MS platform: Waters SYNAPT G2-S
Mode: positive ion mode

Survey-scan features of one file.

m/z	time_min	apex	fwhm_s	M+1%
794.711	12.85	3.6e2	24	-
698.589	12.85	3.4e2	32	-
230.248	12.87	1.2e3	239	-
462.291	12.87	5.4e2	32	-
811.756	12.87	5.1e2	21	-
823.757	12.87	4.2e2	12	-
593.420	12.87	4.0e2	24	-
905.691	12.87	3.9e2	10	-
731.575	12.87	3.5e2	13	-
1040.774	12.89	8.9e2	10	69
761.567	12.89	7.7e2	16	-
970.746	12.89	5.4e2	13	-
820.657	12.89	4.6e2	14	-
601.435	12.90	7.3e2	23	-
850.784	12.90	6.6e2	11	68
522.599	12.90	5.3e2	12	-
858.701	12.90	4.9e2	9	86
774.552	12.90	4.3e2	10	-
512.379	12.90	3.7e2	20	-
557.409	12.90	3.5e2	23	-
875.791	12.90	3.5e2	9	-
870.699	12.90	3.5e2	13	-
830.668	12.90	3.4e2	21	-
667.454	12.90	3.4e2	10	-
441.298	12.93	1.0e3	24	-
831.680	12.93	9.9e2	24	-
649.480	12.93	8.8e2	9	-
1040.786	12.93	8.4e2	13	-
824.769	12.93	8.2e2	14	50
429.240	12.93	8.0e2	11	-
829.728	12.93	6.9e2	5	45
327.254	12.93	5.9e2	9	-
836.768	12.93	5.9e2	27	-
801.696	12.93	5.7e2	13	-
820.741	12.93	5.7e2	13	-
645.458	12.93	5.5e2	17	-
846.706	12.93	5.3e2	11	-
787.581	12.93	5.0e2	13	59
834.759	12.93	5.0e2	10	54
827.654	12.93	4.7e2	11	-
790.644	12.93	4.7e2	15	-
883.697	12.93	4.7e2	6	-
813.630	12.93	4.6e2	10	-
633.503	12.93	4.6e2	12	51
703.546	12.93	4.5e2	7	-
549.486	12.93	4.3e2	9	-
787.622	12.93	4.3e2	13	-
783.725	12.93	4.2e2	9	-
537.489	12.93	4.1e2	7	-
809.741	12.93	4.1e2	9	-
920.729	12.93	4.0e2	8	83
815.711	12.93	3.9e2	22	-
776.622	12.93	3.9e2	24	-
811.585	12.93	3.8e2	16	-
694.544	12.93	3.8e2	29	-
862.792	12.93	3.7e2	11	-
900.801	12.93	3.6e2	22	60
759.555	12.93	3.5e2	23	-
628.553	12.93	3.5e2	16	-
199.181	12.93	3.4e2	15	-
177.114	12.93	3.4e2	15	-
817.665	12.95	1.1e3	26	-
841.660	12.95	5.6e2	22	73
782.600	12.95	5.3e2	12	-
843.691	12.95	5.3e2	17	-
857.686	12.95	5.2e2	12	-
733.518	12.95	4.4e2	20	-
810.746	12.95	4.3e2	9	-
695.593	12.95	4.2e2	8	-
801.641	12.95	3.7e2	17	-
870.743	12.95	3.6e2	25	-
867.679	12.95	3.5e2	12	-
996.755	12.97	1.5e3	10	52
815.650	12.97	6.8e2	11	-
717.506	12.97	5.2e2	9	-
577.335	12.97	4.7e2	59	-
870.652	12.97	4.1e2	17	-
688.485	12.98	9.2e2	47	-
926.712	12.98	7.0e2	9	-
997.760	12.98	6.6e2	11	-
719.520	12.98	5.9e2	25	-
796.744	12.98	5.5e2	10	57
701.533	12.98	5.0e2	11	-
726.541	12.98	4.9e2	18	-
840.590	12.98	4.4e2	7	72
747.563	12.98	3.9e2	7	-
855.680	12.98	3.9e2	6	-
335.168	12.98	3.6e2	60	-
818.606	13.00	5.2e3	10	49
952.730	13.00	1.3e3	8	51
830.547	13.00	1.1e3	7	46
814.563	13.00	7.3e2	7	-
504.439	13.00	6.9e2	5	-
732.515	13.00	6.2e2	6	-
402.358	13.00	4.6e2	106	-
536.615	13.00	3.5e2	8	-
742.619	13.00	3.5e2	9	-
814.575	13.02	1.7e3	8	56
908.701	13.02	6.2e2	10	-
512.417	13.02	4.1e2	25	-
544.457	13.03	6.9e3	5	37
355.285	13.03	3.4e3	5	24
598.629	13.03	1.8e3	5	31
383.316	13.03	1.6e3	5	-
172.095	13.03	6.3e2	4	-
927.718	13.03	5.5e2	10	-
550.345	13.03	4.2e2	16	-
187.144	13.03	3.6e2	9	-
527.247	13.03	3.5e2	4	-
131.064	13.03	3.4e2	8	-
423.221	13.05	3.8e2	5	-
255.219	13.07	4.2e3	4	25
194.118	13.07	6.6e2	4	-
150.112	13.07	6.2e2	4	-
439.195	13.07	3.8e2	57	-
124.087	13.09	1.5e3	9	-
230.140	13.09	6.8e2	6	-
125.987	13.10	3.4e3	8	-
103.956	13.10	5.2e2	3	-
1036.509	13.14	3.1e3	7	-
984.748	13.15	7.4e3	6	87
1040.515	13.15	7.3e3	7	-
1166.262	13.15	7.1e3	7	-
1166.201	13.15	7.0e3	7	109
985.643	13.15	7.0e3	6	-
1040.235	13.15	6.9e3	7	-
982.116	13.15	6.8e3	6	-
1169.326	13.15	6.5e3	7	219
1166.324	13.15	6.2e3	8	-
1166.391	13.15	6.1e3	7	-
1036.567	13.15	6.1e3	7	76
1181.713	13.15	6.0e3	7	-
1040.568	13.15	5.7e3	7	-
1166.455	13.15	5.6e3	6	-
1169.451	13.15	5.6e3	7	102
933.312	13.15	5.5e3	6	-
1112.494	13.15	5.3e3	8	-
1039.567	13.15	5.0e3	7	79
985.116	13.15	4.9e3	5	-
982.489	13.15	4.9e3	6	-
982.541	13.15	4.5e3	7	-
984.698	13.15	4.4e3	7	97
1169.015	13.15	4.3e3	7	106
1181.837	13.15	4.2e3	7	-
1181.961	13.15	4.2e3	8	-
1040.127	13.15	4.1e3	8	241
1040.735	13.15	3.9e3	8	-
1101.191	13.15	3.8e3	8	-
935.614	13.15	3.7e3	6	-
936.463	13.15	3.3e3	7	-
985.961	13.15	3.2e3	7	-
1098.189	13.15	3.2e3	7	-
1040.012	13.15	3.1e3	8	-
1101.897	13.15	3.0e3	8	-
935.664	13.15	2.6e3	7	-
935.509	13.15	2.6e3	7	90
1050.851	13.15	2.6e3	7	-
936.220	13.15	2.6e3	9	-
933.061	13.15	2.5e3	6	-
1168.572	13.15	2.4e3	7	169
891.821	13.15	2.2e3	7	-
1168.947	13.15	1.3e3	8	-
1050.632	13.17	7.4e3	4	-
1098.131	13.17	6.8e3	5	-
1169.198	13.17	5.8e3	8	-
982.010	13.17	5.2e3	6	-
1040.848	13.17	5.0e3	7	-
1100.136	13.17	3.8e3	6	-
1181.522	13.20	7.0e3	5	-
982.224	13.20	6.9e3	7	-
982.381	13.20	5.0e3	7	-
936.260	13.20	3.5e3	6	-
1039.682	13.22	6.8e3	8	-
1100.885	13.22	5.4e3	6	-
116.975	13.25	5.0e3	12	-
230.890	13.25	4.2e3	14	-
112.980	13.25	1.3e3	7	-
244.917	13.25	1.1e3	10	-
376.819	13.25	6.7e2	6	-
246.862	13.27	6.7e3	8	-
141.959	13.27	6.2e3	11	-
160.965	13.27	3.9e3	10	-
318.793	13.27	1.7e3	6	-
137.988	13.27	1.3e3	17	-
244.867	13.27	9.1e2	6	-
290.922	13.27	8.8e2	7	-
111.969	13.27	8.3e2	9	-
115.979	13.27	8.0e2	7	-
306.894	13.27	6.6e2	6	-
260.889	13.29	2.8e3	8	-
138.960	13.29	1.7e3	11	-
114.960	13.29	1.5e3	12	-
248.864	13.29	8.6e2	7	-
332.819	13.29	6.0e2	5	-
114.980	13.29	5.0e2	5	-
139.964	13.29	4.7e2	4	-
174.992	13.30	6.9e2	9	-
259.892	13.30	5.2e2	5	-
218.866	13.30	4.5e2	8	-
377.818	13.30	3.8e2	6	-
347.817	13.32	4.3e2	13	-
100.932	13.32	3.8e2	5	-
258.887	13.34	8.4e2	9	-
277.892	13.34	6.4e2	11	-
363.791	13.34	6.4e2	7	-
234.887	13.34	5.0e2	6	-
217.860	13.35	4.3e2	12	-
259.881	13.39	3.8e2	7	-
159.957	13.41	1.4e3	22	-
275.889	13.41	4.3e2	11	-
209.939	13.41	4.1e2	11	-
130.978	13.41	3.4e2	19	-
126.972	13.42	4.1e2	15	-
195.911	13.44	3.6e2	16	-
116.951	13.49	4.7e2	15	-
195.913	13.54	4.7e2	19	-
173.984	13.61	3.5e2	21	-
136.922	13.75	3.5e2	11	-
116.951	13.82	3.9e2	49	-
